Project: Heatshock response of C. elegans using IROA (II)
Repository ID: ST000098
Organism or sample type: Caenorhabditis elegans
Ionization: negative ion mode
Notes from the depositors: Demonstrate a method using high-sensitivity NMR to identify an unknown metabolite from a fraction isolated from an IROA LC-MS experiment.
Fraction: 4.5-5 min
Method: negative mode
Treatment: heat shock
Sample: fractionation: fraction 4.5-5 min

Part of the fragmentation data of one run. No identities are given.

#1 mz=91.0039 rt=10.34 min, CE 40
# ++++, above 60% of base peak
89.0245
# ++, 5-25%
59.3455 65.4704 73.5895

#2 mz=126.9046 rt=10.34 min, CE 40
# ++++, above 60% of base peak
126.9047
# +, below 5%
59.0137 83.0504 85.0045

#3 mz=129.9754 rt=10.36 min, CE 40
# ++++, above 60% of base peak
61.9881
# ++, 5-25%
87.0454 102.0467
# +, below 5%
59.0137 84.9852 85.0658 88.0405 99.9261 113.0247 128.0351

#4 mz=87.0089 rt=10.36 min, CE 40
# ++++, above 60% of base peak
87.0087
# ++, 5-25%
53.1839 59.0138

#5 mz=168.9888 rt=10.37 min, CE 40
# ++++, above 60% of base peak
68.9956 76.9578 97.0300 97.0665 100.9615 125.0971 127.0760 153.0066
# +++, 25-60%
125.0603 168.9898

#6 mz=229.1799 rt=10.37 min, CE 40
# ++++, above 60% of base peak
112.9856
# +++, 25-60%
59.0135
# ++, 5-25%
68.9955
# +, below 5%
99.9263 113.9885 182.9887 184.1795 221.0180

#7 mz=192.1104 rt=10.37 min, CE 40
# ++++, above 60% of base peak
102.9492 192.1105
# +++, 25-60%
87.9255
# ++, 5-25%
61.9881 79.9575 90.9340 103.9208 104.0955 149.0967
# +, below 5%
57.9757

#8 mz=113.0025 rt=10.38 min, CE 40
# ++++, above 60% of base peak
68.9955
# +, below 5%
84.9908 113.0024

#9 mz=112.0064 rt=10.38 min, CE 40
# ++++, above 60% of base peak
68.9955
# +, below 5%
84.9907

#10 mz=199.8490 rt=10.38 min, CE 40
# ++++, above 60% of base peak
57.9753
# ++, 5-25%
61.9882 103.9769 139.1125
# +, below 5%
59.0134 68.9956 112.9858 155.1071 155.1447 199.8494

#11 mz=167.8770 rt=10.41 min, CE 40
# ++++, above 60% of base peak
167.8773
# +++, 25-60%
68.9957
# ++, 5-25%
97.0664 100.9616 100.9680 125.0608 125.0972 153.0063 159.8167 165.9783

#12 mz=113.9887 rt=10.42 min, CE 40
# ++++, above 60% of base peak
68.9955
# +, below 5%
69.9988 84.9908

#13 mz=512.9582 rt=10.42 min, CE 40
# ++++, above 60% of base peak
118.9924 174.9554
# +++, 25-60%
68.9955 78.9592 96.9699 112.9855 168.9890
# ++, 5-25%
311.3160

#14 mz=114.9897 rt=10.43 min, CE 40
# ++++, above 60% of base peak
68.9955
# +, below 5%
69.9987 84.9909 98.0251 99.9262 112.9856 113.0026

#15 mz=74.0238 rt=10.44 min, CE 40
# ++++, above 60% of base peak
74.0238
# ++, 5-25%
56.0129 72.0170
# +, below 5%
55.0096 72.0081

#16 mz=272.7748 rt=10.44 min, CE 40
# ++++, above 60% of base peak
126.9047
# ++, 5-25%
270.7776 272.7753
# +, below 5%
59.0136 61.9881 73.9181 137.0245 211.8538

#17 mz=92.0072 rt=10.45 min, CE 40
# ++++, above 60% of base peak
54.7833

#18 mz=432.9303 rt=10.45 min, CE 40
# ++++, above 60% of base peak
68.9957 112.9856
# +++, 25-60%
50.9389 61.9882 63.0457 78.9589 88.1223 134.9634 229.7382 322.0063

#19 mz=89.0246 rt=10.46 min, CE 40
# ++++, above 60% of base peak
89.0246
# +, below 5%
57.0549 58.8986 83.0798

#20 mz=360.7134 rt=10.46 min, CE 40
# ++++, above 60% of base peak
126.9048 193.1593
# ++, 5-25%
136.0887 192.1149 194.1628 249.1857 360.7123
# +, below 5%
68.9956 112.9855 250.1874

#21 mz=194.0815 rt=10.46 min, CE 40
# ++++, above 60% of base peak
194.0816
# ++, 5-25%
126.9046 181.0009
# +, below 5%
87.8886 90.9339 130.9925 135.0082 136.0898 158.8617 192.1104

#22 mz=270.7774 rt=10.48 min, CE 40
# ++++, above 60% of base peak
126.9047
# +++, 25-60%
270.7771
# ++, 5-25%
268.7781

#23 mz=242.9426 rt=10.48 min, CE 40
# ++++, above 60% of base peak
146.9608
# ++, 5-25%
59.0137 118.9655 174.9556
# +, below 5%
61.9882 88.9178 124.1404 147.9644 190.0109 206.0918

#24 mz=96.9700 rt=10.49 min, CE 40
# ++++, above 60% of base peak
78.9591
# ++, 5-25%
96.9699
# +, below 5%
77.9657 95.0250

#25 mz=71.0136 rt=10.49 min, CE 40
# ++++, above 60% of base peak
71.0137
# ++, 5-25%
68.9953
# +, below 5%
53.0030 54.0063

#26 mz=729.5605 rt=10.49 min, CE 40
# ++++, above 60% of base peak
279.2321 280.2355 281.2467
# +++, 25-60%
78.9590 140.0116 282.2510
# ++, 5-25%
267.2318 268.2352 283.2550
# +, below 5%
284.2646

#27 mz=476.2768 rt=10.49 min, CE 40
# ++++, above 60% of base peak
279.2320 280.2355 281.2471
# ++, 5-25%
78.9590 112.9856 140.0115 214.0486
# +, below 5%
68.9956 196.0370 279.2010

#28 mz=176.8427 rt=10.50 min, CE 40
# ++++, above 60% of base peak
146.9608 176.8428
# +++, 25-60%
118.9659
# +, below 5%
55.9173 71.0139 147.9643

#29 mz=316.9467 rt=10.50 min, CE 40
# ++++, above 60% of base peak
112.9857
# ++, 5-25%
93.0348
# +, below 5%
58.8973 61.9881 68.9957 113.9887 121.9951

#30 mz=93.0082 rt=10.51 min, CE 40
# ++++, above 60% of base peak
93.0097
# +++, 25-60%
66.0098
# ++, 5-25%
57.6558 79.3710

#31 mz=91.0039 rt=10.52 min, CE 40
# ++++, above 60% of base peak
89.0248
# ++, 5-25%
50.5597 57.5053 60.3637 63.0327 66.1813

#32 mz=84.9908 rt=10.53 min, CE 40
# ++++, above 60% of base peak
84.9907
# +++, 25-60%
83.0252
# ++, 5-25%
52.0515 63.0425

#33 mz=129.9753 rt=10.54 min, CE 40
# ++++, above 60% of base peak
61.9881
# ++, 5-25%
87.0454
# +, below 5%
59.0137 85.0297 85.0660 99.9263 102.0467 102.9892 128.0348 128.0527

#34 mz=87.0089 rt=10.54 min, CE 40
# ++++, above 60% of base peak
87.0088
# ++, 5-25%
52.3663 59.0137 64.2982 71.2636 79.4532

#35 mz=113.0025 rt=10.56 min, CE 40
# ++++, above 60% of base peak
68.9955
# +, below 5%
84.9909 113.0022

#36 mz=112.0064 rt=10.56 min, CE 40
# ++++, above 60% of base peak
68.9955
# +, below 5%
84.9908

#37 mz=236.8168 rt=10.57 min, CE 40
# ++++, above 60% of base peak
126.9048
# +++, 25-60%
236.8165
# ++, 5-25%
51.0535 121.0287 147.1216 234.8167

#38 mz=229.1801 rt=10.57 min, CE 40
# ++++, above 60% of base peak
112.9856
# +++, 25-60%
59.0135
# ++, 5-25%
68.9953
# +, below 5%
57.0343 58.0078 67.9140 79.0459 97.0668 99.9263 182.9878

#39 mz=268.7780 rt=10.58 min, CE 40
# ++++, above 60% of base peak
126.9047
# ++, 5-25%
268.7782

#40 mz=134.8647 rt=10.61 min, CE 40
# ++++, above 60% of base peak
92.0509 134.8651
# +++, 25-60%
80.9652 132.8678
# ++, 5-25%
65.0144 92.0258 105.9604 107.0367
# +, below 5%
65.9988 115.9198

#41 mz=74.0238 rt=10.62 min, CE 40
# ++++, above 60% of base peak
74.0238
# ++, 5-25%
56.0130 72.0169
# +, below 5%
55.0096

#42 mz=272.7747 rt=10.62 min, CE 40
# ++++, above 60% of base peak
126.9047
# ++, 5-25%
270.7771 272.7748
# +, below 5%
59.0135 87.0089 99.9264 99.9927 116.0179 120.9482 140.8258

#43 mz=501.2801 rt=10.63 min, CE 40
# ++++, above 60% of base peak
78.9591 298.3053 299.3078 303.2317 304.2361
# +++, 25-60%
140.0113 297.2973 305.2380
# ++, 5-25%
59.0136 214.0484

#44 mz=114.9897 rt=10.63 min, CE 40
# ++++, above 60% of base peak
68.9955
# ++, 5-25%
112.9856
# +, below 5%
69.9989 84.9908 98.0254 99.9265 113.0029

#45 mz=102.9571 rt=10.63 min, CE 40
# ++++, above 60% of base peak
100.9613
# +++, 25-60%
61.9882 99.9264
# ++, 5-25%
59.0135
# +, below 5%
57.0342 64.0687 74.0239

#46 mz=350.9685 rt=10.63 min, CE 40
# ++++, above 60% of base peak
184.9836
# +++, 25-60%
96.9605 118.9921
# ++, 5-25%
61.9882 68.9955 78.9593 112.9856 168.9884
# +, below 5%
63.9712

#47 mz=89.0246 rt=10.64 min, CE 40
# ++++, above 60% of base peak
89.0246
# +, below 5%
71.0138 87.0093

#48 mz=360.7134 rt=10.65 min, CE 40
# ++++, above 60% of base peak
126.9047
# ++, 5-25%
61.9882 360.7134
# +, below 5%
68.9014 68.9956 89.0246 112.9855 125.0860 150.0181

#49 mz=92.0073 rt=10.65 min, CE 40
# ++++, above 60% of base peak
50.1369 53.1076 59.1610 70.1665

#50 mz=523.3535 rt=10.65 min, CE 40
# ++++, above 60% of base peak
78.9590
# +++, 25-60%
112.9857 142.0181 152.9952 321.2930 322.2963 323.3011
# ++, 5-25%
61.0204 68.9958 320.2904

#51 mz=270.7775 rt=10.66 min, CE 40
# ++++, above 60% of base peak
126.9047
# +++, 25-60%
270.7771
# ++, 5-25%
268.7777
# +, below 5%
59.0137

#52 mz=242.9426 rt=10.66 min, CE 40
# ++++, above 60% of base peak
146.9608
# ++, 5-25%
59.0134 118.9661 174.9554
# +, below 5%
87.0091 90.9841 133.9814 148.9637 154.0042 225.1486

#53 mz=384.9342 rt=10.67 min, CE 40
# ++++, above 60% of base peak
112.9857
# +, below 5%
61.9882 68.9956 78.9592 147.9101 193.0856 336.3292

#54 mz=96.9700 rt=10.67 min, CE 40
# ++++, above 60% of base peak
78.9590
# ++, 5-25%
96.9700
# +, below 5%
69.0344 77.9657 83.0743

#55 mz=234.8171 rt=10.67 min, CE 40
# ++++, above 60% of base peak
126.9047
# +++, 25-60%
233.1541
# ++, 5-25%
153.0621 234.8168
# +, below 5%
73.0481 93.0983 96.9696

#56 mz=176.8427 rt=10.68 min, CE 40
# ++++, above 60% of base peak
176.8428
# +++, 25-60%
118.9659 146.9608
# +, below 5%
95.9692 147.9646 148.9657

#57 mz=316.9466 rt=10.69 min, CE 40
# ++++, above 60% of base peak
112.9857
# +, below 5%
61.9882 108.9342 119.9600 132.0272

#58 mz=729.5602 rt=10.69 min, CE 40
# ++++, above 60% of base peak
78.9590 279.2320 280.2355 281.2465 282.2509
# +++, 25-60%
140.0115
# ++, 5-25%
112.9858 267.2326 268.2359 283.2552

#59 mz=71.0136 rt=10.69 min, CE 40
# ++++, above 60% of base peak
71.0137
# ++, 5-25%
68.9952
# +, below 5%
53.0029 69.0092

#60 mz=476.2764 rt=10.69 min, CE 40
# ++++, above 60% of base peak
279.2321 280.2350 281.2475
# +++, 25-60%
78.9590
# ++, 5-25%
140.0115 156.0052 196.0370
# +, below 5%
68.9957 112.9854 155.0025

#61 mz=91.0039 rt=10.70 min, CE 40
# ++++, above 60% of base peak
89.0247
# ++, 5-25%
59.8869 65.8823 71.0141

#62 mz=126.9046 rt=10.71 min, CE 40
# ++++, above 60% of base peak
126.9047
# +, below 5%
59.0136 83.0504 85.0045 97.0300

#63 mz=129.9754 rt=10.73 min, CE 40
# ++++, above 60% of base peak
61.9880
# ++, 5-25%
87.0454
# +, below 5%
59.0136 85.0294 85.0662 88.0409 99.9264 102.0466 128.0097 128.0348

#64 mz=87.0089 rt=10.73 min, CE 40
# ++++, above 60% of base peak
87.0090
# ++, 5-25%
51.1842 60.1711 63.5584 64.7658 68.2008 74.0855 76.3034

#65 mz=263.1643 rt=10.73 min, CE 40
# ++++, above 60% of base peak
96.9605
# +++, 25-60%
263.1645
# ++, 5-25%
126.9048 219.1739
# +, below 5%
80.9749 117.0455 128.0099 149.0323 179.1449 235.1684

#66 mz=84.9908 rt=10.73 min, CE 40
# ++++, above 60% of base peak
84.9909
# +++, 25-60%
82.9542 83.0253
# ++, 5-25%
62.8902

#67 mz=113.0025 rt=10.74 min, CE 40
# ++++, above 60% of base peak
68.9955
# +, below 5%
84.9908 113.0027

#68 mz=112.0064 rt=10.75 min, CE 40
# ++++, above 60% of base peak
68.9955
# +, below 5%
84.9909

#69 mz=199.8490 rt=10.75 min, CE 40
# ++++, above 60% of base peak
57.9753
# ++, 5-25%
61.9882 103.9768 139.1123
# +, below 5%
57.0346 59.0136 68.9956 112.9853 183.1017 199.8488

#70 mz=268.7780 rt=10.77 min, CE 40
# ++++, above 60% of base peak
126.9047
# ++, 5-25%
268.7782

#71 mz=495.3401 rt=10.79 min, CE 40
# ++++, above 60% of base peak
294.2823 295.2860
# +++, 25-60%
293.2791 296.2903
# ++, 5-25%
78.9591 112.9857 142.0178 292.2751 297.2950
# +, below 5%
152.9954

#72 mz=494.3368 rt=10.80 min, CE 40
# ++++, above 60% of base peak
293.2791 294.2823 295.2865
# +++, 25-60%
78.9590
# ++, 5-25%
112.9857 142.0180 292.2755 296.2657 296.2948 297.2948

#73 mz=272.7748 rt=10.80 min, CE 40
# ++++, above 60% of base peak
126.9047
# ++, 5-25%
270.7773 272.7753
# +, below 5%
59.0134 71.0136 85.0295 90.9908 141.8579

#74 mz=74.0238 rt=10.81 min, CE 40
# ++++, above 60% of base peak
74.0238
# ++, 5-25%
56.0129 72.0171
# +, below 5%
54.0065 65.9926 72.0082

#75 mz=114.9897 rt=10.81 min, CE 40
# ++++, above 60% of base peak
68.9955
# ++, 5-25%
112.9857
# +, below 5%
69.9989 84.9909 99.9264 113.0027

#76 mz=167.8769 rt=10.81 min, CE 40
# ++++, above 60% of base peak
167.8774
# +++, 25-60%
68.9953 97.0660
# ++, 5-25%
94.0412 99.0094 105.8734 125.0602 125.0973 153.0060

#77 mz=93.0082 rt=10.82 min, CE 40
# ++++, above 60% of base peak
66.0097
# +++, 25-60%
65.0142 93.0098
# ++, 5-25%
76.9715 77.9057

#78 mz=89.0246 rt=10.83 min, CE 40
# ++++, above 60% of base peak
89.0247
# +, below 5%
58.3164 84.1952 87.0089

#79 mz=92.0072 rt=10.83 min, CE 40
# ++++, above 60% of base peak
53.3706 53.9102 79.6659

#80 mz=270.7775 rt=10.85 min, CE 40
# ++++, above 60% of base peak
126.9047
# +++, 25-60%
270.7771
# ++, 5-25%
268.7783
# +, below 5%
59.0136

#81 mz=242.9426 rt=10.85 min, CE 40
# ++++, above 60% of base peak
146.9608
# ++, 5-25%
59.0135 118.9660 174.9555
# +, below 5%
85.0294 117.8932 160.0540 181.1589 233.9276

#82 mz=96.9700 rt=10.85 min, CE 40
# ++++, above 60% of base peak
78.9591
# ++, 5-25%
96.9700
# +, below 5%
70.0380 77.0520 77.9655

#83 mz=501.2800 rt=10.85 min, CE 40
# ++++, above 60% of base peak
78.9591 297.2937 298.3052 299.3081
# +++, 25-60%
59.0136 303.2318 304.2347 305.2474
# ++, 5-25%
142.0182 214.0476

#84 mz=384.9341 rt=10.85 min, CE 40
# ++++, above 60% of base peak
112.9857
# ++, 5-25%
68.9957
# +, below 5%
61.9882 78.9596 89.0249 99.0450 158.0353 220.8977 343.8868 371.1489

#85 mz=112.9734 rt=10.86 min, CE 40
# ++++, above 60% of base peak
68.9955
# +, below 5%
69.9989 84.9907

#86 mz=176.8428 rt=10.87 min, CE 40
# ++++, above 60% of base peak
176.8428
# +++, 25-60%
146.9609
# ++, 5-25%
118.9659
# +, below 5%
57.9298

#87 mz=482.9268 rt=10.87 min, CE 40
# ++++, above 60% of base peak
282.2827
# +++, 25-60%
78.9592 134.9871 200.9542 281.2407 281.2751 282.2446 283.2525 283.2859 284.2564

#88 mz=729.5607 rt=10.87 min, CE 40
# ++++, above 60% of base peak
279.2321 280.2354 281.2463
# +++, 25-60%
78.9590 140.0115 282.2512
# ++, 5-25%
267.2318 268.2354 283.2553
# +, below 5%
284.2594

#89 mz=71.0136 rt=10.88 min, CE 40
# ++++, above 60% of base peak
71.0137
# ++, 5-25%
68.9952
# +, below 5%
53.0029

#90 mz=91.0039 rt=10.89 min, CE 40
# ++++, above 60% of base peak
89.0248
# ++, 5-25%
71.2419 72.2496

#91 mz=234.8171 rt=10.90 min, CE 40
# ++++, above 60% of base peak
126.9047 233.1536
# +++, 25-60%
234.8169
# +, below 5%
96.9987 134.9144

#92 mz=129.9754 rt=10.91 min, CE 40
# ++++, above 60% of base peak
61.9880
# ++, 5-25%
87.0452
# +, below 5%
59.0137 68.9980 84.9852 85.0297 85.0660 99.9262 102.0462 128.0352

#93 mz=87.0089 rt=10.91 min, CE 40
# ++++, above 60% of base peak
87.0090
# ++, 5-25%
52.8824 84.6150

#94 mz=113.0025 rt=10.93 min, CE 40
# ++++, above 60% of base peak
68.9955
# +, below 5%
69.9989 84.9907 113.0026

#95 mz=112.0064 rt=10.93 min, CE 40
# ++++, above 60% of base peak
68.9955
# +, below 5%
84.9907 112.0061

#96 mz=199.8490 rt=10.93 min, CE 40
# ++++, above 60% of base peak
57.9753
# +++, 25-60%
134.9628
# ++, 5-25%
61.9881 103.9771 139.1122
# +, below 5%
59.0136 68.9956 112.9854 155.1072 199.8497

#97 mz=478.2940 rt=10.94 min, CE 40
# ++++, above 60% of base peak
281.2476 282.2510
# ++, 5-25%
78.9590 140.0118 152.9953 196.0372 279.2326 280.2357 283.2548
# +, below 5%
214.0477

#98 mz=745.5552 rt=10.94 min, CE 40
# ++++, above 60% of base peak
281.2478 282.2511
# +++, 25-60%
78.9591 283.2605 284.2666
# ++, 5-25%
140.0116 269.2471 280.2347 285.2706
# +, below 5%
152.9952

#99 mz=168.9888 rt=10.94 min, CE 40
# ++++, above 60% of base peak
80.9652 85.0297 97.0301 97.0667 100.9681 153.0064
# +++, 25-60%
69.0345 71.0138 156.0638

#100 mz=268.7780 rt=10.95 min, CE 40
# ++++, above 60% of base peak
126.9047
# ++, 5-25%
268.7783
